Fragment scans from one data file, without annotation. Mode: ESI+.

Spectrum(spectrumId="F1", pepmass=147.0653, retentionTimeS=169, ms2={84.960: 100, 88.075: 22, 90.948: 33, 114.948: 14, 116.967: 17, 120.044: 15, 130.030: 21, 132.979: 20, 136.953: 20})

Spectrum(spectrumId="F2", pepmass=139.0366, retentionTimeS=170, ms2={74.097: 70, 84.960: 100, 88.953: 29, 96.078: 14, 121.030: 13})

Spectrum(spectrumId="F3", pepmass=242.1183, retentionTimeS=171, ms2={55.935: 6, 84.960: 8, 150.085: 100, 151.091: 46, 162.108: 17, 183.912: 73, 196.921: 11, 197.029: 7, 200.918: 7, 201.922: 47, 203.937: 11, 208.113: 36, 213.924: 6, 214.931: 14, 219.933: 16, 227.937: 39, 229.916: 12, 242.116: 7})

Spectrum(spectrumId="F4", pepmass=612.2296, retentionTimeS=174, ms2={252.065: 4, 269.092: 11, 270.075: 3, 284.091: 11, 287.103: 3, 302.101: 8, 310.107: 3, 337.118: 3, 340.130: 3, 355.128: 12, 438.166: 11, 466.161: 12, 484.171: 11, 550.227: 3, 568.238: 7, 594.221: 5, 595.207: 5, 612.230: 100})

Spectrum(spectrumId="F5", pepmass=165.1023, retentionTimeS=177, ms2={56.942: 13, 72.937: 18, 74.953: 23, 86.953: 13, 88.933: 4, 88.968: 53, 89.940: 2, 90.948: 18, 100.932: 7, 102.948: 7, 104.963: 100, 118.942: 17, 120.081: 10, 122.974: 12, 132.958: 35, 136.953: 4, 150.969: 21})

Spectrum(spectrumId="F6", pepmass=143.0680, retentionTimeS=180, ms2={59.968: 28, 69.070: 34, 84.960: 100, 88.953: 46, 98.060: 53, 110.961: 31, 125.023: 42, 128.986: 65, 129.986: 48})

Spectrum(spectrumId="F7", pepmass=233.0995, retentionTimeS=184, ms2={84.960: 48, 158.928: 43, 166.984: 15, 172.951: 28, 176.937: 26, 182.902: 17, 184.912: 22, 186.994: 23, 187.029: 16, 191.024: 15, 192.965: 22, 200.948: 19, 200.989: 18, 204.933: 26, 205.004: 29, 215.023: 24, 218.945: 100, 219.022: 53})

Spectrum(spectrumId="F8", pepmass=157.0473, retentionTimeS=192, ms2={84.960: 27, 88.952: 100, 92.900: 10, 92.949: 13, 102.970: 8, 106.963: 21, 112.966: 13, 114.971: 12, 115.970: 5, 120.981: 7, 124.927: 5, 124.973: 7, 128.987: 24, 129.986: 10, 142.937: 11, 143.001: 18, 144.000: 10, 157.047: 9})

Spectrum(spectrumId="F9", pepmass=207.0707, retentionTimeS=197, ms2={84.960: 79, 100.991: 36, 128.956: 29, 128.986: 27, 146.968: 57, 146.997: 50, 149.060: 47, 161.013: 23, 164.910: 20, 164.978: 52, 165.008: 89, 174.991: 54, 178.956: 100, 179.024: 26, 183.019: 25, 189.007: 33, 192.972: 100, 193.001: 88})

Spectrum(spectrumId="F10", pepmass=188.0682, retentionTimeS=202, ms2={81.945: 16, 116.966: 18, 117.966: 26, 118.963: 9, 131.981: 9, 132.954: 12, 132.977: 9, 144.997: 9, 145.962: 9, 145.998: 26, 146.995: 15, 155.983: 14, 160.985: 11, 172.993: 9, 173.085: 12, 173.993: 100, 174.991: 45, 188.068: 37})

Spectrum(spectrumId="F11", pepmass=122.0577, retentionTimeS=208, ms2={80.945: 27, 95.048: 29, 122.059: 100})

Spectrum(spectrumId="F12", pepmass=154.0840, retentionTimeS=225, ms2={71.952: 7, 72.937: 5, 84.960: 36, 85.963: 26, 86.954: 9, 90.903: 10, 90.948: 11, 95.008: 5, 99.003: 11, 102.970: 6, 103.974: 5, 104.963: 6, 108.959: 7, 113.019: 100, 122.929: 5, 123.003: 7, 140.941: 11, 141.013: 54})

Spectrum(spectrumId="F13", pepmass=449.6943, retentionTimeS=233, ms2={70.065: 12, 112.086: 3, 199.120: 3, 284.927: 2, 361.167: 2, 375.661: 8, 376.162: 3, 384.173: 25, 384.677: 8, 441.179: 5, 449.693: 100})

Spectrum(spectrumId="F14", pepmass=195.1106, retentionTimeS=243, ms2={71.929: 7, 72.937: 6, 84.960: 100, 89.940: 10, 90.948: 7, 102.970: 12, 105.935: 42, 107.950: 7, 117.934: 5, 123.945: 17, 134.995: 6, 135.097: 6, 144.993: 8, 148.976: 12, 149.961: 58, 163.003: 12, 163.976: 8, 167.971: 27})

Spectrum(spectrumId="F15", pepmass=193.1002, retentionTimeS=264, ms2={84.960: 4, 122.089: 3, 123.096: 5, 124.100: 11, 148.105: 5, 149.111: 4, 150.085: 11, 150.115: 18, 151.091: 30, 152.094: 100, 153.096: 2, 175.088: 5, 176.093: 2})

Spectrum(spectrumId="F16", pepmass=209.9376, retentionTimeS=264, ms2={122.090: 4, 136.107: 2, 147.100: 5, 148.106: 9, 149.079: 16, 150.085: 48, 151.091: 20, 163.116: 6, 164.122: 3, 173.079: 3, 191.089: 32, 192.095: 100, 193.102: 36})

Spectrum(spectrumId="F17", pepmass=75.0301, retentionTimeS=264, ms2={50.501: 21, 56.965: 42, 58.029: 100, 58.065: 68, 69.007: 24})

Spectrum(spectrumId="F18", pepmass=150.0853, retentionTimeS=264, ms2={84.960: 4, 88.968: 3, 104.963: 5, 122.090: 100, 123.096: 20, 150.085: 71})

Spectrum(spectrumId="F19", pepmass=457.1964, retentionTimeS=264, ms2={56.965: 8, 178.047: 9, 220.081: 7, 247.069: 10, 248.074: 11, 265.079: 66, 266.085: 100, 267.091: 31, 283.090: 18, 284.096: 32, 285.101: 10, 321.093: 7, 411.168: 11, 412.175: 8, 438.156: 10, 439.161: 13, 455.182: 16, 457.190: 26})

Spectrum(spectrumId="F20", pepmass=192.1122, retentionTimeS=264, ms2={122.090: 16, 147.097: 2, 148.105: 18, 149.111: 3, 150.085: 100, 151.091: 18, 173.078: 3, 174.085: 4})

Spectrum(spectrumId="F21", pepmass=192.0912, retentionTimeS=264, ms2={123.096: 14, 149.111: 18, 150.085: 6, 151.091: 100, 152.094: 2, 174.085: 4, 175.090: 2})

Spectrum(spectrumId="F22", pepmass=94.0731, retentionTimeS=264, ms2={53.039: 4, 62.929: 3, 67.051: 4, 94.075: 100})

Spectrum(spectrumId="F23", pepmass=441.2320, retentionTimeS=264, ms2={135.098: 3, 214.079: 4, 215.087: 3, 232.110: 100, 233.115: 6, 415.866: 2, 415.982: 3})

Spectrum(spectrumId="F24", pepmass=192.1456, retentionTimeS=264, ms2={122.090: 16, 123.096: 3, 147.098: 2, 148.106: 18, 149.111: 3, 150.085: 100, 151.091: 17, 173.079: 4, 174.085: 4})

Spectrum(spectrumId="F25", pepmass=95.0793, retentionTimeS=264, ms2={55.054: 3, 67.054: 11, 68.049: 4, 68.057: 5, 95.079: 100})

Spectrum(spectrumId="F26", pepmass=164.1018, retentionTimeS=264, ms2={56.942: 13, 72.937: 19, 74.953: 25, 86.953: 14, 88.932: 4, 88.968: 59, 90.948: 17, 100.932: 6, 102.948: 8, 104.963: 100, 118.943: 16, 119.019: 7, 122.974: 11, 123.096: 17, 132.958: 37, 137.112: 9, 138.115: 4, 150.969: 20})

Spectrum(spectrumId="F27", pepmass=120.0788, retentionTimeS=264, ms2={84.960: 100, 88.952: 4, 94.073: 4, 95.079: 2, 97.007: 2, 102.970: 6, 104.948: 3, 105.033: 2, 111.023: 5})

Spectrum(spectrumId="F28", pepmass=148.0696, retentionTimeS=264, ms2={84.960: 100, 102.970: 6, 106.992: 4, 111.023: 8, 120.077: 8, 120.091: 4, 121.083: 88, 146.091: 4})

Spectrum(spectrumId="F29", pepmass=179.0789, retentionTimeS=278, ms2={84.960: 100, 102.970: 7, 105.935: 5, 106.992: 2, 111.023: 2, 116.986: 10, 121.008: 4, 134.996: 5, 139.018: 4, 148.976: 2, 149.961: 5})

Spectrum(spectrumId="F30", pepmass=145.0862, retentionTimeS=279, ms2={56.965: 4, 84.960: 100, 98.987: 19, 99.044: 2, 102.970: 17, 116.997: 21, 120.981: 5, 130.982: 6, 135.008: 18})

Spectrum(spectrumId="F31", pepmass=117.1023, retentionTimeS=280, ms2={58.066: 3, 59.073: 4, 71.952: 3, 84.960: 100, 102.970: 5})

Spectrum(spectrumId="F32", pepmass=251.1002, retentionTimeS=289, ms2={98.984: 14, 116.107: 12, 123.117: 6, 174.954: 7, 188.969: 35, 192.965: 14, 200.146: 6, 202.108: 4, 203.111: 4, 204.965: 6, 206.980: 100, 207.978: 8, 218.981: 33, 220.995: 8, 222.977: 7, 232.923: 10, 236.991: 66, 237.991: 6})

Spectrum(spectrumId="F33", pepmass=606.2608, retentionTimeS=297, ms2={127.087: 4, 155.081: 7, 333.089: 5, 361.078: 7, 510.116: 9, 554.233: 11, 554.741: 6, 560.238: 9, 560.729: 7, 569.243: 28, 569.744: 15, 575.245: 16, 575.739: 12, 576.232: 7, 584.248: 100, 584.747: 53, 585.239: 13, 606.261: 95})

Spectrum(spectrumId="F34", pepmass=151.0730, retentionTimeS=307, ms2={56.942: 11, 68.982: 7, 72.937: 19, 74.953: 13, 84.960: 10, 86.954: 21, 86.964: 7, 86.993: 8, 88.968: 25, 90.948: 23, 101.008: 11, 102.948: 12, 104.963: 100, 118.943: 10, 118.979: 12, 119.019: 43, 122.974: 21, 136.990: 8})

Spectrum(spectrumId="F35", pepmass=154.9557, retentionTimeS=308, ms2={80.993: 3, 84.960: 4, 86.954: 5, 86.964: 2, 90.903: 8, 95.008: 5, 99.003: 11, 104.963: 4, 106.944: 3, 108.959: 3, 111.023: 2, 113.019: 100, 122.929: 3, 122.974: 2, 123.003: 8, 127.034: 5, 140.941: 7, 141.013: 54})

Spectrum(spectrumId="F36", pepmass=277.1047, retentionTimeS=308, ms2={56.965: 8, 84.959: 26, 100.991: 24, 119.001: 21, 145.018: 34, 163.027: 82, 181.038: 13, 189.043: 51, 207.054: 80, 218.867: 8, 233.069: 100, 242.928: 8, 244.925: 22, 248.941: 34, 251.079: 57, 259.112: 30, 262.927: 13, 262.982: 13})

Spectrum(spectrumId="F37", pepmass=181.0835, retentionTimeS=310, ms2={84.960: 100, 102.970: 6, 105.934: 2, 106.992: 2, 116.986: 11, 121.008: 3, 134.997: 5, 139.018: 3, 149.960: 2})

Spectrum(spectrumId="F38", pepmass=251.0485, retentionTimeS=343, ms2={88.039: 47, 98.984: 12, 120.044: 42, 147.055: 100, 164.015: 10, 177.047: 5, 178.031: 14, 188.969: 28, 192.965: 9, 204.964: 6, 205.045: 18, 206.980: 76, 218.981: 30, 220.996: 6, 222.977: 6, 232.925: 6, 236.991: 52, 251.047: 76})

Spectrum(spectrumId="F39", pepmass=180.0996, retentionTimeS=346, ms2={84.960: 100, 102.970: 10, 111.023: 2, 116.986: 10, 121.007: 2, 134.996: 7, 139.018: 4, 180.099: 8})

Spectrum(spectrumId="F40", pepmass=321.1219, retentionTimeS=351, ms2={100.991: 3, 119.001: 2, 145.017: 6, 163.027: 13, 181.038: 1, 189.043: 12, 207.054: 18, 215.059: 1, 231.053: 1, 233.069: 23, 234.071: 1, 251.080: 11, 259.085: 2, 277.095: 24, 278.099: 2, 303.141: 10, 304.144: 1, 321.125: 100})

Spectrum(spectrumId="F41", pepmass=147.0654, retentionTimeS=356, ms2={84.960: 37, 86.059: 13, 88.076: 100, 91.053: 12, 120.044: 13, 130.028: 10, 130.085: 10, 132.958: 14})

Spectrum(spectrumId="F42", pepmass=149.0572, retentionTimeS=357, ms2={84.960: 100, 91.162: 4, 99.098: 5})

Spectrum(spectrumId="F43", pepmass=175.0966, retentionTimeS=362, ms2={82.942: 5, 84.944: 2, 84.960: 4, 92.950: 3, 98.959: 16, 100.952: 3, 118.964: 10, 132.979: 13, 133.949: 2, 142.950: 3, 143.001: 2, 143.070: 3, 146.994: 7, 158.991: 5, 160.960: 5, 161.010: 100, 161.977: 2, 162.013: 3})

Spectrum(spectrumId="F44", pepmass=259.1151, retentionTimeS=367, ms2={84.960: 10, 156.138: 3, 168.925: 7, 183.912: 16, 185.926: 7, 186.935: 7, 201.923: 6, 203.938: 15, 212.945: 7, 213.919: 12, 213.961: 10, 219.931: 3, 227.937: 18, 230.962: 7, 231.974: 9, 244.927: 8, 248.939: 4, 259.115: 100})

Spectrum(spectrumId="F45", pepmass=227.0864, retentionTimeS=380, ms2={84.960: 37, 90.977: 100, 158.963: 13, 159.017: 8, 168.925: 14, 180.971: 9, 182.990: 16, 183.911: 16, 184.973: 10, 185.928: 10, 186.936: 15, 201.920: 9, 203.938: 24, 212.967: 30, 213.006: 9, 213.045: 13, 217.883: 14, 227.085: 72})

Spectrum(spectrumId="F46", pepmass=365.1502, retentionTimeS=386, ms2={102.091: 2, 123.116: 1, 145.017: 2, 145.045: 1, 163.028: 3, 189.043: 4, 202.107: 1, 207.053: 5, 233.069: 7, 251.081: 4, 259.085: 1, 277.096: 6, 321.121: 5, 347.167: 3, 365.155: 100})

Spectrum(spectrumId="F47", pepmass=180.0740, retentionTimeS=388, ms2={71.929: 23, 72.937: 30, 84.960: 100, 85.963: 32, 89.940: 24, 90.948: 61, 102.948: 25, 104.963: 58, 105.935: 48, 107.950: 25, 108.958: 18, 122.974: 24, 123.945: 34, 125.961: 24, 132.958: 17, 149.960: 42, 150.968: 29, 167.971: 25})

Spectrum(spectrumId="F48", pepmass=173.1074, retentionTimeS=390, ms2={80.945: 7, 96.963: 2, 98.955: 4, 112.971: 4, 116.966: 4, 126.987: 2, 130.982: 8, 141.002: 5, 144.997: 6, 156.998: 7, 159.013: 100, 160.014: 7, 173.107: 38})

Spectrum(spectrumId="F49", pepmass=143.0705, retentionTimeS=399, ms2={83.049: 34, 84.959: 56, 85.066: 50, 92.950: 100, 118.954: 62})

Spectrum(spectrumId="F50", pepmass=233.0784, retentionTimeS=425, ms2={84.959: 5, 154.937: 2, 172.947: 4, 173.012: 2, 175.001: 6, 182.900: 3, 186.961: 2, 186.996: 3, 187.028: 3, 189.017: 10, 190.956: 2, 200.978: 2, 201.015: 4, 204.969: 2, 205.009: 14, 218.950: 2, 219.028: 28, 233.077: 100})

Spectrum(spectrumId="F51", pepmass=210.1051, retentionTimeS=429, ms2={123.042: 100})

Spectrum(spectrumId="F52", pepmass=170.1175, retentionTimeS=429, ms2={55.055: 25, 67.054: 15, 79.054: 28, 83.086: 56, 86.060: 12, 88.952: 16, 93.070: 17, 97.101: 86, 100.112: 12, 107.086: 86, 124.112: 49, 125.096: 100, 135.080: 49, 142.123: 48, 152.107: 33, 153.091: 26, 157.018: 51, 170.120: 66})

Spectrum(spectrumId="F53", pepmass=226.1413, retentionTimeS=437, ms2={194.115: 100, 195.118: 3, 226.141: 25})

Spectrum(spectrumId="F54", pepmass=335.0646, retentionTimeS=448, ms2={57.034: 4, 117.054: 3, 159.065: 100, 160.069: 3, 303.038: 6})

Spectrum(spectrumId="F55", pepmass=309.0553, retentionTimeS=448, ms2={90.977: 21, 159.065: 11, 179.029: 3, 181.047: 24, 197.040: 6, 218.867: 3, 221.040: 4, 241.068: 100, 242.072: 4, 263.900: 3})

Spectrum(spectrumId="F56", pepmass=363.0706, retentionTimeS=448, ms2={57.034: 5, 117.055: 3, 159.065: 100, 160.069: 4, 303.039: 14})

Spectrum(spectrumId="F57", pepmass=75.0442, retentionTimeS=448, ms2={58.029: 4, 58.065: 10, 60.895: 1, 75.044: 100})

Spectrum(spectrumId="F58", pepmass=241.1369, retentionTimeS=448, ms2={159.066: 31, 181.047: 100, 218.157: 5, 218.197: 9})

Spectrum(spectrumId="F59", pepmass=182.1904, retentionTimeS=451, ms2={71.929: 17, 72.937: 23, 84.960: 100, 85.963: 34, 89.940: 18, 90.948: 49, 102.948: 23, 102.970: 18, 104.963: 44, 105.935: 25, 107.950: 19, 108.958: 16, 122.974: 19, 123.945: 17, 125.961: 17, 149.960: 20, 150.969: 17, 182.190: 23})

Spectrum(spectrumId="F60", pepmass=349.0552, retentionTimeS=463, ms2={185.015: 9, 186.022: 100, 187.027: 5, 229.144: 9, 230.147: 19, 242.932: 2, 272.982: 4, 306.926: 2, 320.911: 3, 349.057: 40})
